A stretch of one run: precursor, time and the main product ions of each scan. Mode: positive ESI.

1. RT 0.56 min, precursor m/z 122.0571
84.960	6
94.073	6
105.042	7
113.965	6
117.949	6
122.059	100

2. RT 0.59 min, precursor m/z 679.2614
337.104	43
365.137	100
366.142	25
367.140	5
464.059	5

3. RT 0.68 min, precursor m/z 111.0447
87.003	25
97.008	21
98.008	7
111.044	100

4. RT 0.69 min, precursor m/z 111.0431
78.001	8
79.019	6
88.952	6
96.008	18
99.015	9
106.013	16
107.010	8
111.043	100

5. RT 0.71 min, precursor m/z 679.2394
337.105	53
338.103	7
365.135	100
366.139	14

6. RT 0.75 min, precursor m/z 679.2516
223.061	4
337.106	84
338.113	16
365.137	100
366.137	29
467.142	4

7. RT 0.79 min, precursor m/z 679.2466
337.104	67
338.108	16
365.135	100
366.139	16
367.150	6
538.049	4

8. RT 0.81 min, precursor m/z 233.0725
105.040	7
106.033	5
126.984	5
130.962	3
130.981	5
155.104	4
173.077	4
175.894	4
177.052	5
197.004	4
199.097	8
201.069	4
205.085	5
205.972	5
209.065	9
211.810	4
215.026	11
221.047	9
223.047	5
233.076	100

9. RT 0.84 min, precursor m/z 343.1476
105.034	29
163.048	4
163.074	100
164.080	15
275.084	5

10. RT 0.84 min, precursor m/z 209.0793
105.032	17
106.035	7
134.093	9
137.020	7
149.062	42
151.082	7
162.049	10
181.087	7
184.969	15
190.045	6
192.102	9
207.044	9
209.079	100

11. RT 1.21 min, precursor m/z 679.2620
337.105	55
338.106	6
365.093	5
365.136	100
366.139	24

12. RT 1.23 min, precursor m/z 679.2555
337.105	55
338.109	15
365.136	100
366.141	28

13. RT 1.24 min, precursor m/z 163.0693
91.055	19
95.050	17
102.092	14
105.031	100
112.987	25
120.091	16
150.048	15
160.074	18

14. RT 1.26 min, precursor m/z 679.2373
337.100	44
338.109	14
339.111	4
365.136	100
366.139	19

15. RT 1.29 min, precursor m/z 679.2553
337.103	43
338.106	21
365.135	100
366.138	21

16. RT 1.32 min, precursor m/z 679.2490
291.141	4
315.041	5
337.049	6
337.104	63
338.109	13
365.083	6
365.136	100
366.141	38
367.138	7
485.089	4

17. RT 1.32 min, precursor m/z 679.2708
337.103	39
338.109	16
365.136	100
366.140	31
367.141	4

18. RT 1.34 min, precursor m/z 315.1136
105.031	10
149.059	100
150.060	11

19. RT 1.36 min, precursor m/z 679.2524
337.106	53
338.104	7
365.083	5
365.135	100
366.140	23

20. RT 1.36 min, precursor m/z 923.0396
175.987	5
229.919	6
236.961	10
245.937	10
246.919	6
247.933	20
248.919	6
250.909	9
259.934	8
321.930	21
339.941	8
341.933	11
342.912	6
431.949	8
433.940	6
453.949	19
543.969	7
545.958	12
563.972	8
565.962	36
657.975	10
675.983	9
677.974	60
678.979	20
789.989	100
790.991	11
807.986	5

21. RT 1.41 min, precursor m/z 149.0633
76.982	1
84.962	1
86.014	2
105.033	20
106.036	2
106.965	2
107.084	1
116.920	1
131.083	2
134.039	2
140.100	1
149.059	100

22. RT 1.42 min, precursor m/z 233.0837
105.033	38
106.028	27
143.108	18
163.005	14
189.111	11
197.015	15
209.066	100
215.020	34
218.064	13
223.081	20
225.992	14
226.964	14

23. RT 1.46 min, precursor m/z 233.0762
81.068	6
105.036	10
119.057	5
121.031	3
139.003	3
145.038	4
163.027	4
165.066	5
193.030	5
195.032	4
197.016	4
209.952	3
209.997	4
211.030	3
215.021	13
216.929	3
217.186	4
218.086	5
219.826	3
220.016	4
233.077	100

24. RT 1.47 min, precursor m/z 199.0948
84.078	7
102.088	5
121.065	7
134.096	8
136.996	8
140.082	6
154.054	8
157.961	5
166.064	5
168.048	9
174.988	7
175.043	5
176.014	9
176.974	4
177.071	7
181.050	7
181.077	6
181.157	5
181.201	8
183.012	9
183.093	7
184.066	4
188.043	7
189.010	7
199.093	100

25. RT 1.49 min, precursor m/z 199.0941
84.959	6
105.037	6
127.076	5
128.952	7
145.062	10
152.073	11
155.979	5
158.001	14
158.969	6
165.093	8
174.971	5
176.010	11
176.076	8
176.974	7
181.083	19
183.062	7
189.064	8
193.036	5
199.095	100

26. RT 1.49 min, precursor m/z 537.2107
127.956	5
197.013	6
225.111	12
225.929	5
226.112	5
285.017	4
288.072	4
303.099	5
337.105	100
338.063	5
338.106	18
342.059	4
365.147	6
397.891	6
464.282	6

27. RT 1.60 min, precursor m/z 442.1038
121.097	66
123.043	68
130.998	78
162.949	56
198.008	56
209.018	66
224.136	59
234.079	59
234.988	54
240.064	66
241.149	56
256.022	51
267.048	54
274.079	78
291.079	76
292.072	56
315.157	49
329.037	51
331.075	59
348.043	49
357.034	49
371.081	51
395.280	71
399.064	63
400.982	100
417.093	56
433.221	51
439.268	51

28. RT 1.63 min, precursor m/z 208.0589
105.033	8
124.086	5
134.062	11
138.035	7
144.053	5
147.074	5
149.060	4
161.060	5
162.054	100
163.058	19
177.058	4
178.999	5
184.929	4
184.967	4
190.050	23
191.046	6
208.060	17

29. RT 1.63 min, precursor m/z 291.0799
90.052	5
93.031	5
114.054	5
123.043	40
124.048	6
139.038	100
143.050	5
147.043	23
148.046	8
151.046	4
153.069	4
161.059	4
165.057	8
170.051	4
170.990	5
171.112	5
179.070	8
207.036	4
207.063	6
208.035	5
219.090	4
226.033	5
240.027	5
240.053	5
264.920	4
291.081	23

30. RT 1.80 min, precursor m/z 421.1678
101.939	8
123.049	8
139.043	14
165.052	5
175.040	6
197.227	6
212.118	7
233.086	7
233.116	7
238.114	6
242.892	6
262.125	6
270.990	7
290.991	11
291.060	8
291.087	14
293.055	6
293.081	5
309.158	6
317.099	7
327.013	6
335.158	5
358.024	6
365.133	6
375.089	10
384.103	8
403.172	6
421.170	100

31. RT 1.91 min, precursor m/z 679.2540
337.105	57
338.106	14
365.134	100
366.139	14
367.147	9

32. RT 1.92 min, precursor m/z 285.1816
75.022	8
99.035	9
116.072	7
128.099	12
134.062	7
152.113	9
173.009	7
177.124	12
177.141	14
199.156	7
200.995	7
203.149	8
204.078	8
209.071	10
215.023	10
219.030	8
219.148	18
220.066	11
237.159	17
242.053	8
248.085	10
249.131	10
249.159	53
265.183	9
267.159	16
269.218	8
270.079	7
285.181	100

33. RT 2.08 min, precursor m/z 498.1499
87.045	7
125.061	6
133.048	12
153.055	10
154.062	5
167.070	5
170.053	6
185.081	100
186.088	6
194.057	11
197.084	6
209.082	6
227.094	18
251.093	6
251.125	4
263.090	5
268.069	7
281.100	11
283.155	5
317.080	6
317.135	7
337.109	4
355.061	5
406.112	6
432.141	5
471.115	5
496.149	5
498.147	52

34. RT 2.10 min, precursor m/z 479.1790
85.028	14
120.078	10
133.048	25
149.056	17
154.060	12
167.065	23
178.059	14
185.080	50
192.088	14
194.056	35
195.066	25
197.083	38
209.084	21
210.087	28
221.080	10
227.090	41
241.115	14
247.069	11
251.089	15
251.126	100
252.133	12
261.104	13
263.083	12
268.084	19
281.098	22
311.113	10
317.124	16
399.079	11

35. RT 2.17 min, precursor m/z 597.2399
123.007	9
149.063	11
158.997	10
181.049	10
213.078	16
215.029	9
230.113	10
243.967	15
251.123	20
252.130	10
266.144	11
283.152	21
293.012	9
296.102	9
333.029	10
337.107	53
353.164	11
365.131	20
402.112	13
409.186	12
433.173	10
463.066	10
464.945	9
469.675	10
514.663	10
526.996	12
594.290	10
597.234	100

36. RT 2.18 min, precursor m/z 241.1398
86.096	9
97.064	13
99.042	7
103.054	8
105.035	8
111.042	6
120.068	5
126.050	8
137.091	5
143.113	14
149.059	8
152.062	12
152.959	8
166.125	6
171.125	14
185.051	8
188.913	5
200.042	10
205.076	13
209.075	8
218.072	9
219.046	8
222.132	6
223.096	8
229.153	7
233.114	6
239.064	6
241.142	100

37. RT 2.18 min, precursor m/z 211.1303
93.068	5
95.053	9
99.042	24
105.033	18
105.070	16
109.062	5
118.948	7
149.058	100
151.081	8
151.110	6
153.095	16
167.072	12
169.124	15
170.136	9
171.064	5
180.079	7
193.130	12
194.086	5

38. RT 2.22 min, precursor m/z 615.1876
301.073	11
337.104	100
338.106	18

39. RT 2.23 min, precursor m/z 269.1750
95.084	7
105.033	15
105.068	11
121.067	8
125.059	6
125.097	8
131.086	10
133.102	7
136.121	7
137.097	8
149.133	9
159.115	9
161.132	9
162.140	6
171.128	11
175.116	11
180.110	12
189.123	7
193.153	7
199.065	7
208.139	6
213.082	7
217.071	8
233.150	13
234.158	8
250.162	8
251.165	15
269.176	100

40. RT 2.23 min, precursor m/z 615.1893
301.072	15
337.104	100
338.106	21
339.136	5

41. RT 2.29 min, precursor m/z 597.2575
138.092	5
155.069	5
184.165	5
261.014	6
265.014	5
265.133	6
266.061	5
281.137	18
283.114	29
283.152	100
284.152	15
296.990	7
299.119	4
324.051	5
337.103	50
338.107	25
338.157	5
357.078	5
366.650	6
383.277	7
406.026	6
475.013	8
480.676	6
491.092	5
495.107	7
548.115	6
571.017	6
595.188	8

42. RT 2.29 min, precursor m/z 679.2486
337.104	53
338.107	13
365.134	100
366.141	15

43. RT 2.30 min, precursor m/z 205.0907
95.084	10
111.086	10
142.094	8
143.104	10
148.065	5
149.110	10
152.106	10
161.062	20
163.019	14
170.912	10
177.066	16
182.102	8
183.034	9
183.077	51
186.124	8
187.097	6
189.042	7
189.128	6
195.054	15
197.077	5
205.090	100

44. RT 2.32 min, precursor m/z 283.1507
81.068	2
89.062	4
109.097	2
111.079	2
125.025	2
127.069	2
143.077	3
153.018	2
162.038	2
163.041	2
172.070	2
177.138	3
179.196	2
181.085	2
191.149	2
197.012	2
200.062	3
206.118	2
207.086	2
216.060	2
220.149	2
229.154	2
250.084	2
265.142	16
266.145	2
268.121	3
281.128	3
283.151	100

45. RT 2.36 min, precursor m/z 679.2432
337.102	34
338.110	16
365.138	100
366.140	22

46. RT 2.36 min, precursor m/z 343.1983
102.092	4
105.034	30
163.075	100
164.079	8
181.046	7
191.120	4
202.107	8
218.085	5
223.130	7
243.156	5
297.109	7
325.175	9
333.157	4
341.206	8
343.198	22

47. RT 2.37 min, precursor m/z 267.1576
112.083	8
123.040	7
125.059	12
138.062	9
145.094	7
153.098	11
165.081	7
166.065	8
167.075	7
172.049	8
173.094	19
175.075	14
179.007	8
205.042	10
215.014	8
216.982	7
218.089	7
218.128	9
229.072	7
233.102	9
245.077	8
247.062	10
247.103	11
249.115	10
250.140	7
250.190	9
257.099	10
267.155	100

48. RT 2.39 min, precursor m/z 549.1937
137.058	6
171.092	5
177.072	5
189.051	5
195.081	5
211.087	5
217.043	5
233.083	23
249.082	9
267.169	4
288.142	4
307.188	4
323.142	6
337.066	7
337.106	100
338.102	21
364.693	5
365.130	9
366.142	7
380.049	4
395.068	5
409.136	6
478.730	6
519.512	7
526.991	18
531.015	7
549.195	15

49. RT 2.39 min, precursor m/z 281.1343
95.085	8
102.089	8
105.035	7
111.049	8
115.039	7
136.073	11
157.057	8
159.070	8
165.099	10
167.033	9
184.997	8
191.066	14
199.115	9
204.047	7
209.783	9
223.067	7
245.166	8
246.062	9
249.085	8
253.110	8
265.102	9
265.138	11
265.157	8
268.023	7
272.142	9
275.049	9
279.092	11
281.136	100

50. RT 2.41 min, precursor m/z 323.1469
113.059	10
124.078	12
130.090	9
135.045	8
140.071	11
144.067	8
159.089	9
160.987	10
164.083	8
181.096	13
203.999	11
215.000	8
219.000	11
232.140	8
237.025	10
237.066	8
241.104	11
250.124	9
260.169	9
276.079	14
303.162	11
305.171	11
305.222	8
307.088	13
307.144	14
321.109	10
321.165	10
323.147	100

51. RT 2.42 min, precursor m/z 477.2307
133.061	6
157.027	7
163.075	6
175.073	7
219.067	6
223.024	6
233.092	10
252.886	5
265.136	6
267.124	6
267.172	5
270.044	7
282.087	6
297.049	8
299.096	7
299.127	8
301.053	6
320.167	5
333.102	9
347.023	7
375.816	7
407.057	6
424.124	6
429.682	7
457.262	7
460.090	6
466.813	6
477.228	100

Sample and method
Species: Homo sapiens
MS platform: maXis
This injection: material: feces
Dataset: Danone fermentation study
